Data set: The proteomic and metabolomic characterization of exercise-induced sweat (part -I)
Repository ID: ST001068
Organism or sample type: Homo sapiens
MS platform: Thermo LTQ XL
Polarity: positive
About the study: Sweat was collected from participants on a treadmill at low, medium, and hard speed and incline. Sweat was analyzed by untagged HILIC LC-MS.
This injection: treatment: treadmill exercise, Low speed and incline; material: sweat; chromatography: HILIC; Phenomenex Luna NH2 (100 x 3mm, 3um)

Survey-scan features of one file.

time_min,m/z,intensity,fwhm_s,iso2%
3.65,119.089,2.4e5,7,-
3.66,176.113,1.3e5,3,-
3.67,124.100,5.4e6,9,-
3.67,118.086,3.5e6,8,-
3.71,70.065,1.5e5,7,-
3.71,121.081,3.4e5,7,-
3.73,122.084,1.0e7,9,-
3.73,116.070,4.2e6,9,-
3.75,75.075,2.2e5,7,-
3.85,186.872,1.4e5,2,-
3.88,80.993,6.7e5,25,-
3.89,290.847,5.2e5,18,-
3.89,206.886,7.0e5,20,-
3.89,208.883,1.8e5,10,-
3.90,81.988,2.2e6,26,-
3.90,122.924,1.0e6,19,-
3.91,79.990,2.8e7,28,-
3.93,292.845,1.6e5,8,-
3.95,80.987,1.4e5,15,-
3.95,186.861,1.6e5,1,-
3.96,186.875,1.6e5,2,-
3.99,186.866,1.5e5,2,-
4.02,124.923,2.3e5,5,-
4.02,208.883,1.6e5,9,-
4.06,186.862,1.5e5,1,-
4.09,233.079,3.9e5,1,-
4.11,292.845,1.3e5,2,-
4.12,186.874,1.3e5,1,-
4.13,186.867,1.4e5,2,-
4.15,233.079,1.5e5,1,-
4.17,268.020,2.0e5,3,-
4.19,268.022,1.9e5,4,-
4.19,191.105,1.3e5,1,-
4.20,192.108,2.0e6,9,-
4.20,182.081,7.9e5,7,-
4.21,186.868,1.4e5,1,-
4.22,186.882,1.5e5,2,-
4.22,191.105,1.5e5,3,-
4.23,233.078,1.8e5,5,-
4.31,122.924,1.5e5,5,-
4.43,186.868,1.3e5,1,-
4.51,233.079,1.3e5,5,-
4.54,124.087,1.4e5,1,-
4.59,242.925,2.2e5,4,-
4.60,186.862,1.4e5,1,-
4.62,64.008,2.4e5,3,-
4.62,136.982,2.2e5,1,-
4.63,132.003,1.6e6,13,-
4.63,64.012,7.7e5,2,-
4.63,64.020,4.1e5,2,-
4.63,64.008,2.6e5,4,-
4.64,106.045,8.4e5,14,-
4.65,199.990,2.1e5,9,-
4.66,295.942,1.6e5,8,-
4.66,228.956,1.5e5,8,-
4.66,362.926,2.5e6,14,-
4.66,65.013,3.3e5,14,-
4.68,64.016,8.5e7,17,-
4.68,105.042,1.7e7,16,-
4.68,226.951,1.2e7,15,-
4.68,158.964,9.2e6,16,-
4.68,294.939,3.2e6,14,-
4.68,498.900,5.4e5,13,-
4.69,227.955,4.1e5,14,-
4.70,363.931,1.7e5,4,-
4.70,64.010,4.4e5,3,-
4.72,90.976,5.7e6,16,-
4.72,186.874,1.8e5,2,-
4.72,116.071,1.3e5,1,-
4.73,159.967,2.1e5,13,-
4.74,64.024,2.2e5,6,-
4.74,430.913,1.2e6,13,-
4.75,64.026,1.3e5,2,-
4.75,431.914,1.3e5,1,-
4.76,64.025,1.4e5,3,-
4.76,363.927,1.4e5,4,-
4.78,64.021,4.5e5,1,-
4.78,186.875,1.5e5,1,-
4.78,136.982,2.2e5,7,-
4.79,199.991,1.4e5,1,-
4.79,81.988,1.5e5,1,-
4.80,64.009,2.8e5,4,-
4.81,228.956,1.6e5,2,-
4.86,116.070,1.7e5,13,-
4.86,242.925,1.6e5,3,-
4.89,115.086,2.7e5,10,-
4.89,64.010,1.7e5,1,-
4.96,81.988,1.6e5,20,-
4.98,74.060,1.4e5,3,-
4.98,124.100,1.3e5,1,-
5.00,124.086,1.3e5,2,-
5.04,362.926,1.3e5,2,-
5.06,186.868,1.3e5,1,-
5.11,186.870,1.6e5,1,-
5.17,186.876,1.3e5,2,-
5.18,120.065,2.7e5,1,-
5.18,125.076,1.9e5,9,-
5.19,186.868,1.6e5,2,-
5.19,116.070,1.4e5,7,-
5.21,124.087,1.7e5,1,-
5.22,115.086,1.8e5,14,-
5.23,186.870,1.4e5,1,-
5.23,164.029,1.5e5,1,-
5.27,81.988,1.4e5,4,-
5.34,125.076,1.5e5,4,-
5.35,186.871,1.6e5,4,-
5.38,116.070,1.5e5,8,-
5.41,186.885,1.5e5,2,-
5.42,427.160,1.4e5,2,-
5.43,81.988,1.8e5,16,-
5.43,162.112,2.9e5,6,-
5.45,90.055,3.3e6,4,-
5.45,94.062,1.0e6,4,-
5.52,115.086,1.4e5,10,-
5.54,226.952,1.4e5,4,-
5.58,186.861,1.6e5,1,-
5.61,195.123,1.3e5,2,-
5.70,115.086,1.4e5,8,-
5.73,139.119,1.6e5,5,-
5.75,186.873,1.6e5,1,-
5.75,106.050,1.1e6,3,-
5.75,150.014,2.8e5,7,-
5.75,132.077,2.6e5,3,-
5.77,110.057,1.7e5,3,-
5.77,133.061,3.4e5,4,-
5.81,186.875,1.5e5,1,-
5.83,124.086,1.3e5,9,-
5.84,139.119,1.3e5,5,-
5.86,247.140,2.7e5,3,-
5.87,195.122,1.3e5,4,-
5.91,81.988,1.7e5,2,-
5.93,76.039,5.1e5,4,-
5.95,116.070,1.5e5,13,-
5.97,195.123,1.3e5,4,-
6.01,124.087,1.5e5,10,-
6.02,195.122,1.3e5,2,-
6.02,116.070,1.4e5,6,-
6.11,116.070,1.5e5,6,-
6.13,195.123,2.0e5,5,-
6.13,72.081,1.4e5,5,-
6.14,90.091,1.7e5,9,-
6.19,90.091,1.3e5,2,-
6.21,87.091,2.4e5,34,-
6.21,75.100,2.0e5,6,-
6.27,75.100,1.3e5,4,-
6.28,186.871,1.4e5,2,-
6.28,90.055,1.6e5,12,-
6.31,198.085,3.4e5,3,-
6.31,176.103,4.4e6,2,-
6.31,159.076,7.5e5,3,-
6.31,186.854,1.4e5,1,-
6.34,139.119,1.6e5,29,-
6.36,186.875,1.6e5,1,-
6.38,195.122,1.6e5,3,-
6.41,90.091,1.5e5,16,-
6.42,75.099,1.5e5,8,-
6.42,186.871,1.5e5,1,-
6.44,153.071,1.5e5,1,-
6.44,130.049,2.2e5,3,-
6.44,173.092,1.8e5,5,-
6.45,154.074,3.9e6,2,-
6.45,148.060,3.3e6,2,-
6.45,136.064,2.1e5,1,-
6.45,90.055,1.6e5,13,-
6.46,116.070,1.9e5,9,-
6.49,72.081,1.3e5,7,-
6.50,110.071,1.5e5,4,-
6.51,124.086,1.5e5,4,-
6.51,164.085,1.3e5,4,-
6.52,156.077,4.2e6,4,-
6.52,165.088,2.6e6,6,-
6.53,186.879,1.8e5,1,-
6.54,139.119,1.8e5,13,-
6.58,116.070,2.2e5,1,-
6.59,139.055,5.2e5,2,-
6.59,134.044,3.4e5,1,-
6.61,90.055,1.5e5,5,-
6.64,124.087,1.5e5,4,-
6.66,124.087,1.6e5,4,-
6.68,90.091,1.5e5,2,-
6.69,195.122,2.3e5,7,-
6.69,249.108,1.6e5,2,-
6.70,74.060,2.2e5,18,-
6.71,118.086,3.2e5,5,-
6.75,90.055,1.8e5,5,-
6.76,186.860,1.5e5,2,-
6.79,73.076,1.2e5,1,-
6.80,75.100,1.7e5,24,-
6.80,139.119,1.6e5,6,-
6.81,124.087,1.7e5,8,-
6.81,205.080,1.5e5,1,-
6.83,73.076,1.3e5,2,-
6.85,186.861,1.7e5,1,-
6.85,72.081,1.3e5,5,-
6.87,90.055,1.3e5,2,-
6.88,139.119,1.5e5,9,-
6.88,124.087,1.3e5,4,-
6.92,116.070,1.3e5,1,-
6.94,90.055,1.4e5,2,-
6.95,186.875,1.6e5,1,-
6.98,186.860,1.8e5,2,-
6.98,186.872,1.6e5,2,-
6.99,86.096,1.4e5,2,-
7.05,195.122,2.0e5,25,-
7.07,75.100,2.1e5,18,-
7.07,90.055,1.9e5,7,-
7.07,186.883,1.4e5,1,-
7.08,116.070,1.7e5,3,-
7.10,124.087,1.4e5,6,-
7.15,72.081,1.3e5,2,-
7.15,124.087,1.7e5,3,-
7.15,90.091,1.7e5,11,-
7.17,116.071,1.5e5,3,-
7.20,86.096,1.3e5,2,-
7.21,90.055,1.7e5,11,-
7.21,175.119,8.8e6,3,-
7.21,184.122,2.9e5,2,-
7.21,185.127,7.5e6,3,-
7.21,359.238,4.7e5,2,-
7.21,349.231,2.8e5,1,-
7.22,249.045,1.3e6,3,-
7.25,72.081,1.5e5,1,-
7.26,139.119,1.6e5,7,-
7.26,86.096,1.5e5,2,-
7.28,90.091,1.5e5,5,-
7.31,116.070,1.7e5,6,-
7.31,186.864,2.2e5,1,-
7.33,124.087,1.6e5,1,-
7.35,185.127,3.4e5,5,-
7.36,154.124,2.3e5,2,-
7.36,137.103,6.1e5,2,-
7.37,155.127,6.8e6,2,-
7.37,147.112,1.9e6,2,-
7.37,130.086,2.3e5,3,-
7.40,87.091,2.0e5,9,-
7.42,134.100,2.4e5,3,-
7.42,156.077,1.5e5,2,-
7.43,285.119,2.5e5,2,-
7.43,124.086,1.6e5,6,-
7.43,133.097,3.7e6,3,-
7.43,115.086,6.1e5,3,-
7.43,116.070,6.0e5,3,-
7.45,86.096,1.3e5,2,-
7.45,90.055,2.1e5,13,-
7.46,90.091,2.0e5,11,-
7.48,186.881,1.5e5,2,-
7.49,87.091,2.5e5,13,-
7.51,72.081,1.3e5,4,-
7.65,86.096,1.5e5,1,-
7.69,116.070,1.6e5,11,-
7.71,90.091,1.5e5,9,-
7.74,90.055,2.0e5,11,-
7.78,116.070,1.5e5,3,-
7.79,186.873,1.9e5,2,-
7.81,139.119,1.5e5,1,-
7.82,115.086,1.5e5,1,-
7.82,90.092,1.4e5,6,-
7.82,86.096,1.4e5,3,-
7.83,74.096,3.4e6,305,-
7.86,75.100,1.8e5,4,-
7.87,90.055,1.9e5,6,-
7.87,116.070,1.6e5,8,-
7.88,124.087,1.3e5,3,-
7.89,186.885,1.6e5,1,-
7.95,186.864,1.9e5,2,-
7.96,90.091,1.4e5,3,-
7.96,73.076,1.3e5,4,-
7.97,195.122,2.4e5,4,-
7.98,87.091,1.8e5,1,-
7.98,124.087,1.4e5,2,-
8.00,75.099,1.9e5,5,-
8.02,90.091,1.4e5,4,-
8.05,186.873,2.4e5,1,-
8.08,90.091,1.4e5,2,-
8.12,90.091,1.4e5,1,-
8.14,73.076,1.4e5,2,-
8.15,86.096,1.4e5,2,-
8.15,90.055,2.0e5,15,-
8.18,90.091,1.8e5,2,-
8.19,86.096,1.4e5,2,-
8.20,83.060,1.4e5,1,-
8.23,186.861,2.0e5,1,-
8.25,186.855,1.9e5,2,-
8.27,75.100,1.8e5,12,-
8.27,186.871,1.7e5,1,-
8.27,124.086,1.7e5,2,-
8.31,151.035,7.0e5,8,-
8.31,186.859,1.5e5,1,-
8.35,75.100,1.6e5,7,-
8.37,72.081,1.5e5,1,-
8.38,124.087,1.5e5,2,-
8.38,90.055,2.6e5,8,-
8.42,186.867,2.0e5,2,-
8.44,75.100,1.4e5,2,-
8.44,72.080,1.3e5,2,-
8.46,90.091,1.3e5,3,-
8.49,195.122,2.6e5,20,-
8.50,116.070,1.5e5,3,-
8.50,186.875,2.0e5,1,-
8.51,124.086,1.3e5,2,-
8.53,87.091,2.1e5,33,-
8.60,87.091,1.8e5,14,-
8.61,86.096,1.3e5,1,-
8.64,116.071,1.5e5,2,-
8.64,75.100,1.7e5,11,-
8.65,186.868,2.2e5,2,-
8.67,75.100,1.4e5,1,-
8.71,75.100,1.5e5,2,-
8.78,90.091,1.6e5,5,-
8.80,90.055,2.5e5,11,-
8.80,73.076,1.3e5,3,-
8.83,186.900,1.4e5,2,-
8.88,90.055,1.9e5,7,-
8.92,186.872,2.2e5,1,-
8.93,87.091,2.3e5,7,-
8.99,87.091,1.6e5,3,-
8.99,116.071,1.7e5,2,-
9.00,72.081,1.5e5,2,-
9.03,124.086,1.3e5,3,-
9.05,186.879,2.2e5,2,-
9.07,116.070,1.7e5,5,-
9.15,186.866,1.9e5,1,-
9.16,86.096,1.4e5,1,-
9.17,186.875,2.1e5,1,-
9.17,90.055,2.0e5,12,-
9.23,186.867,1.8e5,2,-
9.23,75.100,1.6e5,3,-
9.24,195.122,2.8e5,26,-
9.26,116.071,1.5e5,3,-
9.31,87.091,2.2e5,12,-
9.33,195.122,2.5e5,4,-
9.37,75.100,1.4e5,2,-
9.44,186.863,1.8e5,3,-
9.48,116.070,1.4e5,2,-
9.48,186.881,2.3e5,2,-
9.49,87.091,1.8e5,9,-
9.49,75.100,1.7e5,4,-
9.50,195.122,2.4e5,16,-
9.55,90.091,1.6e5,2,-
9.64,186.875,1.9e5,2,-
9.71,75.100,1.9e5,6,-
9.71,87.091,1.9e5,9,-
9.71,86.096,1.4e5,2,-
9.78,74.060,2.6e5,16,-
9.82,75.100,1.9e5,3,-
9.82,87.091,1.7e5,7,-
9.82,186.875,1.8e5,1,-
9.90,116.070,1.4e5,1,-
9.94,186.876,2.8e5,1,-
9.97,87.092,1.7e5,4,-
10.10,75.099,1.4e5,5,-
10.10,74.060,2.8e5,15,-
10.10,195.122,2.2e5,5,-
10.13,186.873,2.1e5,2,-
10.17,87.091,1.4e5,1,-
10.17,86.096,1.6e5,2,-
10.18,75.099,1.9e5,5,-
10.21,195.122,2.1e5,6,-
10.21,116.071,1.5e5,2,-
10.22,86.096,1.5e5,3,-
10.25,87.091,1.5e5,8,-
10.28,100.112,7.6e5,250,-
10.33,75.100,1.5e5,1,-
10.34,195.123,2.3e5,6,-
10.34,186.882,2.4e5,2,-
10.34,76.039,1.5e5,2,-
10.37,116.070,8.0e5,4,-
10.37,166.086,2.1e5,3,-
10.41,186.883,2.0e5,1,-
10.42,76.039,1.5e5,3,-
10.45,74.060,2.7e5,26,-
10.48,186.858,2.0e5,2,-
10.53,195.122,1.9e5,3,-
10.58,186.864,1.9e5,1,-
10.63,195.123,1.4e5,2,-
10.64,186.888,1.7e5,1,-
10.67,86.096,1.9e5,4,-
10.75,167.013,6.0e6,13,-
10.75,255.944,3.9e5,7,-
10.75,84.960,2.1e5,5,-
10.77,213.018,3.6e5,8,-
10.77,171.992,2.7e5,8,-
10.77,171.006,1.6e5,2,-
10.77,102.127,5.2e5,1,-
10.78,166.086,1.3e5,1,-
10.79,168.016,3.2e5,10,-
10.80,125.986,2.4e6,13,-
10.81,102.034,1.9e5,4,-
10.83,102.128,4.7e5,1,-
10.85,75.100,1.4e5,2,-
10.87,116.070,9.0e5,3,-
10.87,166.086,5.1e5,1,-
10.87,76.039,4.3e5,2,-
10.88,171.992,1.7e5,3,-
10.88,86.096,1.6e5,1,-
10.90,186.876,1.9e5,3,-
10.91,186.856,1.9e5,2,-
10.95,213.018,2.0e5,4,-
10.99,61.039,3.0e5,4,-
11.02,195.123,1.5e5,2,-
